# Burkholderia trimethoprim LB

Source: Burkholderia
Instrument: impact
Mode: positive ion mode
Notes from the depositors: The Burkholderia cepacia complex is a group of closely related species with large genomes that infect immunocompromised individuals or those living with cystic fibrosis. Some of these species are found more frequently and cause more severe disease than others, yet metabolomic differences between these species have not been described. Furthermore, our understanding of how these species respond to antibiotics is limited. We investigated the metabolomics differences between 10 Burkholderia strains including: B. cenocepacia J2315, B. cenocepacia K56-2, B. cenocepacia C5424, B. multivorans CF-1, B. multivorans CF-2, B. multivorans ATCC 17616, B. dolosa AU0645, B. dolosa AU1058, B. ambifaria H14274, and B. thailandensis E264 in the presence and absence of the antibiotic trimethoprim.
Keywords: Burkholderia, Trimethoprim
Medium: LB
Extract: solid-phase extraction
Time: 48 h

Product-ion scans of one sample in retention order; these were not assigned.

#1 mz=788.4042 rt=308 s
428.228:100 331.172:32 229.162:27 266.135:23 429.232:22 245.137:19 120.085:18 226.126:17 70.068:16 476.278:14 323.184:13 217.140:11 195.118:10

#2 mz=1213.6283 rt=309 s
428.228:100 429.231:20 786.449:14 575.303:7 787.450:6 395.243:4 639.375:4

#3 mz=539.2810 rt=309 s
215.146:100 70.068:85 167.087:47 217.140:39 110.075:35 116.075:34 226.162:33 244.137:32 86.100:29 201.130:23 253.138:16 235.128:15 120.085:14 229.126:14 129.107:13 245.138:12 212.110:10 426.761:9 183.155:9 216.150:9 316.196:8 251.159:8 308.207:7

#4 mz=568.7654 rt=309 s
473.293:100 70.068:85 169.139:73 197.135:59 376.236:53 186.130:52 245.136:46 217.140:43 284.134:34 214.125:33 279.180:29 126.059:24 72.083:24 120.085:23 86.099:21 342.192:19 201.131:17 360.204:15 229.162:13 98.064:13 519.789:13 299.110:12 155.087:12 213.131:11 195.119:11 312.166:10 244.137:10 397.220:10 428.158:10 127.091:9 116.075:9 527.229:8 183.154:8 132.107:8 211.152:7 169.102:7

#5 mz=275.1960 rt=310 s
131.086:100 86.063:52 114.059:48 116.074:45 149.097:43 70.068:26 85.079:14 257.194:9 132.070:8 127.116:8 132.089:7 68.052:6

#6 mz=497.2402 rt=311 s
116.074:100 70.068:54 316.160:26 136.080:20 120.085:16 86.100:14 217.141:9 101.074:9 84.047:8 233.136:7 227.110:7 229.161:7 199.115:7 110.075:6 376.199:6 230.086:6 169.138:5

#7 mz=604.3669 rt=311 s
229.162:100 70.068:35 428.228:26 249.167:22 136.080:21 86.099:13 230.166:11 277.164:10 120.085:9 331.172:8 376.236:8 226.126:8 183.155:7 323.182:6 211.151:6 328.234:6 554.813:5 429.231:4 296.170:4

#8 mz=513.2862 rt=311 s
245.122:100 344.192:83 70.068:70 227.110:29 217.140:24 199.114:24 118.090:24 342.193:24 120.085:23 72.083:22 414.231:21 455.277:20 171.155:18 197.134:18 84.047:16 199.150:16 169.139:15 345.196:14 454.761:14 246.126:13 101.074:12 86.099:11 414.733:10 195.119:10 229.126:10 326.182:8 126.059:8 358.224:8 441.264:8 427.285:8 98.063:8 472.306:6 209.099:6 390.239:6 247.136:5 343.196:5

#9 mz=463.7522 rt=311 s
245.121:100 70.068:35 246.125:12 217.141:12 120.085:11 197.135:11 342.192:9 84.047:8 169.139:7 86.099:5 227.110:4 126.059:4

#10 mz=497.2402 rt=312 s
116.074:100 70.068:54 136.080:18 316.160:15 120.085:14 86.100:14 101.074:10 229.162:9 245.137:8 376.197:8 233.136:7 84.047:7 227.111:7 117.078:6 212.073:5 199.113:5 129.107:5

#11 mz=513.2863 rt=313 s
245.122:100 344.192:76 70.068:67 227.109:30 199.114:26 217.140:25 342.192:25 72.083:23 118.090:23 120.085:22 455.277:21 414.231:20 197.134:18 171.154:17 84.047:16 169.139:14 199.150:13 345.195:13 246.126:13 454.762:13 101.075:12 86.099:11 195.119:10 229.126:10 414.733:10 126.059:9 427.284:9 441.265:8 358.224:8 326.181:8 472.307:8 98.063:7 209.099:6 247.136:6 343.194:5 390.239:5

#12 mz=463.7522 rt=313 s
245.121:100 70.068:35 197.134:12 246.125:12 120.084:12 217.140:12 169.139:9 342.193:8 86.100:8 84.047:7 101.074:5 227.109:4 195.119:4 126.059:4

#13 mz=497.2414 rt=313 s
116.074:100 70.068:34 136.080:23 86.099:13 120.085:11 229.102:9 316.161:7 101.074:7 233.136:7 212.073:7 376.198:7 117.077:6 229.162:6 357.162:5 230.086:5 84.047:5 340.137:4

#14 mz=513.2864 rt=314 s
245.121:100 344.192:77 70.067:64 227.109:30 342.192:26 120.084:24 199.114:24 217.140:24 118.090:23 72.083:23 414.231:21 455.276:20 171.154:18 197.134:17 199.150:15 84.047:15 169.138:14 454.761:13 246.126:13 345.195:12 86.099:10 101.074:10 195.119:9 414.733:9 427.284:9 229.126:9 358.225:8 326.181:8 126.059:8 441.264:7 472.305:6 98.063:6 247.135:5 209.098:5 390.238:5 343.196:5

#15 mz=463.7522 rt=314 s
245.121:100 70.067:34 217.140:11 120.084:10 169.139:9 197.134:9 246.125:9 84.047:8 342.191:7 86.099:5 116.074:5 227.110:5 195.119:5 126.059:4

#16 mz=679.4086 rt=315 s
213.130:100 70.067:13 214.133:12 116.075:7 205.124:5 244.137:5

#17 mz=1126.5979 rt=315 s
341.193:100 342.195:16 786.447:13 244.137:9 395.242:7 488.266:6 787.449:5 526.288:5 211.151:5 639.373:4

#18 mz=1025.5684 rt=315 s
583.342:100 682.414:61 455.279:49 197.134:41 344.192:36 342.191:32 584.346:32 554.351:31 169.139:27 827.455:26 683.416:24 486.286:23 441.264:19 454.243:18 555.351:18 654.419:17 245.134:17 70.068:15 926.524:15 472.254:13 456.282:13 294.190:12 828.457:12 427.283:12 358.223:12 472.306:11 526.355:11 413.268:10 229.125:9 571.378:9 585.349:8 455.241:7 927.527:7 217.140:7 359.221:6 655.420:6

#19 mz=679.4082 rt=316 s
213.130:100 214.133:13 70.067:13 244.136:6 116.074:6 205.125:5

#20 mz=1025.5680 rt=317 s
583.341:100 682.413:66 455.278:50 197.134:42 344.191:36 554.351:32 584.344:31 342.191:28 169.138:28 827.454:24 683.415:23 486.286:22 441.262:21 555.351:19 654.417:17 454.243:17 70.068:16 245.134:16 926.523:15 294.189:13 472.255:13 456.282:13 358.222:12 427.283:12 472.305:12 526.354:11 828.458:10 413.267:10 571.379:10 585.351:8 455.237:7 927.527:7 229.125:7 217.140:7 487.289:6 227.110:6

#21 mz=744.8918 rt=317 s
275.204:100 341.192:39 244.136:20 428.228:15 131.085:15 276.207:14 229.161:11 70.067:11 342.196:8 211.151:5 116.074:5 149.096:5 183.154:5 266.133:5 215.146:4 114.058:4

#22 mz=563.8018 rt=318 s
341.191:100 244.136:71 70.067:37 342.194:18 120.084:16 147.081:15 245.137:12 183.154:11 488.263:10 211.150:10 395.240:9 296.169:8 86.099:6 298.185:6 227.109:5 526.285:5 199.113:5 508.327:5 442.254:5 126.058:5 280.172:5 195.117:5 367.243:4 98.063:4

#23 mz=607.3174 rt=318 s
428.225:100 70.067:46 331.170:27 429.228:25 120.084:20 226.125:20 554.810:18 323.180:18 211.150:14 183.154:13 195.118:13 555.312:12 395.240:11 212.147:10 296.168:10 314.144:9 598.328:8 575.298:8 234.115:7 598.826:7 508.327:7 126.058:7 216.104:6 298.185:6 86.099:6 526.284:6 115.090:6 229.160:6 217.087:6 555.814:5 198.129:5 367.243:5 278.157:5 199.112:5 106.053:5 332.174:4

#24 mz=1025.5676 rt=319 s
583.341:100 682.411:68 455.278:52 197.134:45 344.191:40 554.349:33 342.190:33 827.453:31 584.344:30 169.138:30 683.414:27 486.285:24 441.263:21 926.523:21 555.350:20 454.242:17 654.417:17 245.134:15 294.189:15 472.253:15 358.223:13 456.282:13 828.456:12 427.283:12 70.067:12 472.304:12 526.354:11 927.524:10 413.266:10 571.377:9 229.125:9 585.349:8 781.481:7 345.194:7 455.239:7 227.108:7

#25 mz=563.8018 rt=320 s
341.191:100 244.136:68 70.067:35 342.194:19 147.080:16 120.084:16 245.138:11 211.150:10 488.264:10 183.154:9 395.240:9 296.168:8 298.184:6 126.058:5 227.109:5 442.251:5 86.099:5 526.285:5 199.112:5 367.245:4 508.325:4 98.063:4 195.119:4

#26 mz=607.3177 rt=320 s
428.225:100 70.067:44 331.170:26 429.228:22 120.084:21 226.124:18 554.810:16 323.179:16 211.149:13 183.154:13 195.118:11 555.311:11 212.145:11 395.240:10 575.299:9 296.168:9 314.143:8 526.284:8 234.115:8 217.088:7 508.326:7 86.099:7 598.826:6 126.058:6 298.183:6 598.327:6 106.053:5 115.090:5 216.103:5 555.813:5 411.199:4 367.244:4 332.173:4 430.230:4 199.113:4

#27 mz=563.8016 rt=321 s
341.190:100 244.135:67 70.067:38 342.193:18 120.084:17 147.080:14 245.136:13 211.149:12 183.154:10 296.168:8 395.239:8 488.263:7 86.099:6 227.109:6 126.058:6 298.184:6 199.113:5 195.118:5 181.102:5 367.244:5 442.252:5 526.283:4 280.174:4

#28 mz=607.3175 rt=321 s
428.225:100 70.067:46 331.170:26 120.084:23 429.228:23 226.124:20 554.810:17 323.179:17 183.154:15 211.149:14 195.117:13 395.239:11 555.310:11 212.145:10 575.296:10 296.168:9 314.143:9 598.825:8 526.283:7 598.325:7 106.053:7 234.114:7 217.087:7 86.099:7 126.058:7 508.327:6 216.103:6 298.184:6 332.174:5 115.090:5 367.244:5 278.157:5 199.112:5 430.230:5 555.811:4 245.135:4

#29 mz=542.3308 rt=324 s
70.067:100 116.073:59 211.149:49 183.153:44 86.099:43 110.074:33 229.160:31 215.144:14 360.199:13 263.147:12 199.112:11 126.058:11 98.063:10 435.246:10 120.084:10 197.132:9 485.800:9 484.811:8 217.140:8

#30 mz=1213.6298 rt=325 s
428.224:100 429.227:19 786.440:15 575.298:6 787.443:6 395.238:4

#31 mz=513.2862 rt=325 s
245.119:100 70.067:41 344.189:38 414.228:28 342.189:22 171.153:19 217.138:17 120.083:17 199.148:17 455.274:16 72.083:15 227.108:15 414.729:14 246.123:12 199.112:11 118.089:10 84.047:9 197.133:9 427.280:8 195.117:8 454.758:7 101.073:7 86.099:6 358.221:6 345.193:6 169.138:6 472.302:6 126.058:5 343.193:5 229.123:4 441.260:4 209.097:4

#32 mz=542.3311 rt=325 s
70.067:100 116.073:80 183.153:64 211.149:59 86.098:50 110.073:38 229.160:38 435.245:19 484.810:18 251.156:16 532.301:15 360.200:15 485.804:13 98.062:13 395.237:12 407.251:12 326.216:11 126.058:10 223.160:10 263.144:10 485.311:9 181.100:9 323.196:9 199.113:9 212.151:8 120.083:8 366.187:8 184.156:8 486.301:7 71.071:7

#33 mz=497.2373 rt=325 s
116.073:100 70.067:32 136.079:22 230.081:8 358.145:8 233.134:8 101.074:7 376.194:6 86.098:6 120.083:6 247.110:6 117.077:4

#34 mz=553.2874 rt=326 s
116.073:100 70.067:29 86.098:19 136.079:16 233.134:15 376.195:15 120.083:9 261.130:9 211.149:9 183.153:8 439.302:6 230.119:6 279.141:6 229.161:5 243.114:5 117.077:5 414.234:5 244.135:4 228.139:4

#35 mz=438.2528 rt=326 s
116.073:100 110.074:39 70.067:28 86.099:14 117.076:6 120.084:6 229.160:6 223.159:5 136.078:4

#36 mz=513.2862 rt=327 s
245.119:100 70.067:34 414.227:30 344.189:26 342.189:20 171.153:20 199.148:17 120.083:15 414.729:15 455.274:14 217.138:14 72.083:14 227.107:11 246.122:11 199.112:8 84.046:8 427.280:7 118.089:7 195.117:7 101.073:6 197.132:6 358.220:6 454.757:6 86.099:5 472.303:5 126.058:5 169.137:4 345.192:4 343.192:4

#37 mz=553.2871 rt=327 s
116.073:100 70.067:29 86.099:19 376.194:18 136.079:17 233.133:13 120.084:9 261.128:9 183.153:9 211.148:7 279.140:7 243.114:6 228.139:6 117.076:6 489.279:5 230.118:4

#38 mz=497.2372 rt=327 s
116.073:100 70.067:32 136.079:28 230.083:13 86.099:9 247.109:8 233.133:8 117.076:7 376.195:7 358.143:7 101.074:6 120.085:6 261.129:6 185.059:5

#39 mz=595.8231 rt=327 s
215.143:100 70.067:44 86.099:44 339.174:28 311.178:24 595.831:24 216.146:12 245.121:12 183.153:9 316.193:9 116.073:8 229.160:8 308.204:8 226.087:7 244.136:7 211.149:7 84.046:6 110.074:6 186.127:6

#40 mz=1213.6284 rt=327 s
428.223:100 429.227:20 786.439:13 575.295:6 787.443:6 395.239:4
